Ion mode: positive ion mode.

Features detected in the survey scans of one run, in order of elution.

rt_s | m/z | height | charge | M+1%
5 | 343.075 | 4.2e4 | - | -
7 | 312.202 | 4.1e4 | - | -
7 | 341.194 | 5.8e4 | - | -
7 | 332.194 | 5.2e4 | - | -
7 | 346.219 | 4.3e4 | - | -
8 | 305.173 | 4.1e4 | - | -
9 | 314.194 | 4.5e4 | - | -
10 | 310.212 | 5.1e4 | - | -
10 | 310.345 | 4.6e4 | - | -
10 | 310.285 | 3.6e4 | - | -
10 | 308.313 | 3.7e4 | - | -
24 | 449.288 | 6.9e3 | - | -
25 | 421.203 | 8.0e3 | - | -
25 | 437.341 | 6.6e3 | - | -
26 | 415.303 | 9.5e3 | - | -
26 | 415.434 | 8.7e3 | - | -
26 | 437.376 | 7.6e3 | - | -
27 | 419.348 | 2.3e4 | - | -
27 | 402.346 | 1.6e4 | - | -
27 | 447.225 | 1.3e4 | - | -
27 | 437.212 | 1.7e4 | - | -
27 | 407.351 | 1.3e4 | - | -
27 | 449.361 | 1.2e4 | - | -
27 | 429.280 | 8.9e3 | - | -
27 | 420.180 | 8.6e3 | - | -
27 | 436.216 | 8.2e3 | - | -
28 | 423.344 | 1.8e4 | - | -
28 | 404.910 | 1.1e4 | - | -
28 | 405.006 | 1.0e4 | - | -
28 | 429.211 | 1.0e4 | - | -
28 | 428.290 | 9.1e3 | - | -
28 | 427.334 | 6.2e3 | - | -
29 | 405.209 | 3.7e4 | - | -
29 | 428.374 | 2.0e4 | - | -
29 | 418.369 | 1.5e4 | - | -
29 | 417.040 | 1.4e4 | - | -
29 | 429.298 | 1.1e4 | - | -
29 | 401.303 | 1.0e4 | - | -
29 | 429.402 | 9.2e3 | - | -
29 | 435.365 | 9.0e3 | - | -
29 | 449.254 | 8.8e3 | - | -
29 | 407.367 | 5.2e4 | - | -
29 | 420.346 | 4.9e4 | 1 | 36
29 | 445.293 | 3.6e4 | 1 | 38
29 | 449.377 | 3.0e4 | - | -
29 | 418.280 | 2.9e4 | - | -
29 | 403.026 | 2.4e4 | - | -
29 | 416.286 | 2.1e4 | - | -
29 | 430.302 | 1.7e4 | - | -
29 | 410.472 | 1.6e4 | - | -
29 | 420.854 | 1.6e4 | - | -
29 | 435.312 | 1.5e4 | - | -
29 | 423.180 | 1.4e4 | - | -
29 | 407.188 | 1.4e4 | - | -
29 | 413.178 | 1.3e4 | - | -
29 | 441.208 | 1.3e4 | - | -
29 | 433.905 | 1.2e4 | - | -
29 | 415.359 | 1.1e4 | - | -
29 | 435.217 | 1.0e4 | - | -
29 | 424.451 | 1.0e4 | - | -
29 | 411.168 | 9.7e3 | - | -
29 | 423.217 | 9.3e3 | - | -
29 | 422.267 | 8.8e3 | - | -
29 | 428.425 | 7.8e3 | - | -
30 | 423.326 | 4.4e4 | - | -
30 | 412.352 | 4.0e4 | - | -
30 | 405.262 | 3.6e4 | - | -
30 | 421.182 | 3.3e4 | - | -
30 | 438.327 | 2.8e4 | - | -
30 | 403.202 | 2.7e4 | - | -
30 | 433.241 | 2.6e4 | - | -
30 | 401.288 | 2.6e4 | - | -
30 | 402.394 | 1.8e4 | - | -
30 | 408.342 | 1.7e4 | - | -
30 | 443.186 | 1.6e4 | - | -
30 | 429.088 | 1.6e4 | - | -
30 | 401.175 | 1.4e4 | - | -
30 | 412.378 | 1.3e4 | - | -
30 | 431.350 | 1.3e4 | - | -
30 | 407.168 | 1.1e4 | - | -
30 | 406.232 | 1.1e4 | - | -
30 | 407.116 | 1.0e4 | - | -
30 | 436.344 | 1.0e4 | - | -
30 | 426.430 | 1.0e4 | - | -
30 | 426.139 | 1.0e4 | - | -
30 | 426.006 | 8.6e3 | - | -
30 | 417.334 | 8.1e3 | - | -
30 | 400.960 | 7.8e3 | - | -
31 | 423.360 | 5.1e4 | - | -
31 | 416.345 | 4.6e4 | - | -
31 | 420.243 | 2.9e4 | - | -
31 | 404.243 | 2.8e4 | - | -
31 | 407.240 | 2.8e4 | - | -
31 | 407.276 | 2.7e4 | - | -
31 | 423.235 | 2.7e4 | - | -
31 | 408.369 | 2.4e4 | - | -
31 | 419.260 | 2.4e4 | - | -
31 | 423.271 | 2.1e4 | - | -
31 | 410.400 | 1.4e4 | - | -
31 | 419.373 | 1.3e4 | - | -
31 | 441.319 | 1.3e4 | - | -
31 | 416.177 | 1.3e4 | - | -
31 | 449.410 | 1.2e4 | - | -
31 | 447.848 | 1.0e4 | - | -
31 | 410.435 | 1.0e4 | - | -
33 | 486.265 | 1.5e4 | - | -
34 | 451.249 | 3.3e4 | - | -
34 | 461.306 | 2.5e4 | - | -
34 | 468.301 | 1.8e4 | - | -
34 | 488.394 | 1.7e4 | - | -
34 | 469.417 | 1.5e4 | - | -
35 | 453.430 | 3.2e4 | - | -
35 | 493.405 | 1.4e4 | - | -
35 | 471.106 | 1.2e4 | - | -
35 | 466.285 | 1.1e4 | - | -
36 | 453.298 | 3.9e4 | - | -
36 | 471.330 | 3.1e4 | - | -
36 | 463.266 | 2.5e4 | - | -
36 | 491.318 | 2.2e4 | - | -
36 | 452.301 | 1.8e4 | - | -
36 | 455.298 | 1.8e4 | - | -
36 | 495.899 | 1.6e4 | - | -
36 | 467.316 | 1.5e4 | - | -
37 | 452.518 | 4.1e4 | - | -
37 | 460.165 | 4.0e4 | - | -
37 | 475.412 | 2.6e4 | - | -
37 | 456.418 | 2.2e4 | - | -
37 | 465.305 | 2.1e4 | - | -
37 | 481.281 | 1.7e4 | - | -
37 | 456.998 | 1.6e4 | - | -
37 | 451.303 | 5.0e4 | - | -
37 | 465.281 | 4.6e4 | - | -
37 | 466.219 | 2.7e4 | - | -
37 | 495.940 | 1.9e4 | - | -
37 | 494.352 | 1.7e4 | - | -
37 | 463.131 | 1.5e4 | - | -
37 | 485.254 | 1.4e4 | - | -
37 | 460.339 | 1.4e4 | - | -
37 | 482.316 | 1.4e4 | - | -
37 | 489.464 | 1.3e4 | - | -
38 | 479.482 | 5.3e4 | - | -
38 | 470.448 | 4.6e4 | 1 | 28
38 | 495.239 | 4.4e4 | - | -
38 | 473.432 | 3.9e4 | - | -
38 | 450.413 | 2.9e4 | - | -
38 | 479.409 | 2.8e4 | - | -
38 | 494.388 | 2.5e4 | - | -
38 | 465.317 | 2.4e4 | - | -
38 | 491.371 | 2.3e4 | - | -
38 | 482.266 | 2.1e4 | - | -
38 | 459.271 | 2.1e4 | - | -
38 | 452.379 | 2.0e4 | - | -
38 | 472.258 | 1.6e4 | - | -
38 | 499.376 | 1.5e4 | - | -
38 | 481.461 | 1.5e4 | - | -
38 | 471.898 | 1.0e4 | - | -
39 | 456.434 | 4.5e4 | - | -
39 | 498.282 | 4.2e4 | - | -
39 | 473.256 | 3.5e4 | - | -
39 | 459.213 | 3.3e4 | - | -
39 | 492.882 | 2.3e4 | - | -
39 | 467.350 | 2.2e4 | - | -
39 | 455.753 | 1.9e4 | - | -
39 | 490.267 | 1.7e4 | - | -
39 | 497.217 | 1.6e4 | - | -
39 | 479.140 | 1.4e4 | - | -
39 | 484.473 | 5.3e4 | 1 | 30
39 | 480.373 | 3.6e4 | - | -
39 | 479.349 | 3.4e4 | - | -
39 | 459.417 | 3.3e4 | - | -
39 | 485.286 | 3.1e4 | - | -
39 | 493.498 | 3.1e4 | - | -
39 | 458.231 | 3.0e4 | - | -
39 | 481.401 | 2.8e4 | - | -
39 | 482.404 | 2.8e4 | - | -
39 | 464.923 | 2.1e4 | - | -
39 | 466.316 | 1.9e4 | - | -
39 | 491.861 | 1.9e4 | - | -
39 | 455.278 | 1.7e4 | - | -
39 | 485.148 | 1.6e4 | - | -
39 | 454.302 | 1.5e4 | - | -
39 | 480.333 | 1.5e4 | - | -
39 | 490.289 | 1.5e4 | - | -
39 | 482.245 | 1.4e4 | - | -
39 | 469.167 | 1.3e4 | - | -
40 | 473.275 | 5.9e4 | - | -
40 | 483.178 | 5.7e4 | 1 | 24
40 | 469.312 | 5.7e4 | - | -
40 | 451.211 | 5.3e4 | - | -
40 | 453.280 | 4.5e4 | - | -
40 | 469.350 | 3.8e4 | - | -
40 | 453.337 | 3.6e4 | - | -
40 | 452.395 | 3.6e4 | - | -
40 | 499.310 | 3.4e4 | - | -
40 | 467.947 | 3.1e4 | - | -
40 | 459.259 | 3.1e4 | - | -
40 | 480.272 | 3.0e4 | - | -
40 | 452.282 | 2.9e4 | - | -
40 | 450.215 | 2.8e4 | - | -
40 | 496.420 | 2.8e4 | - | -
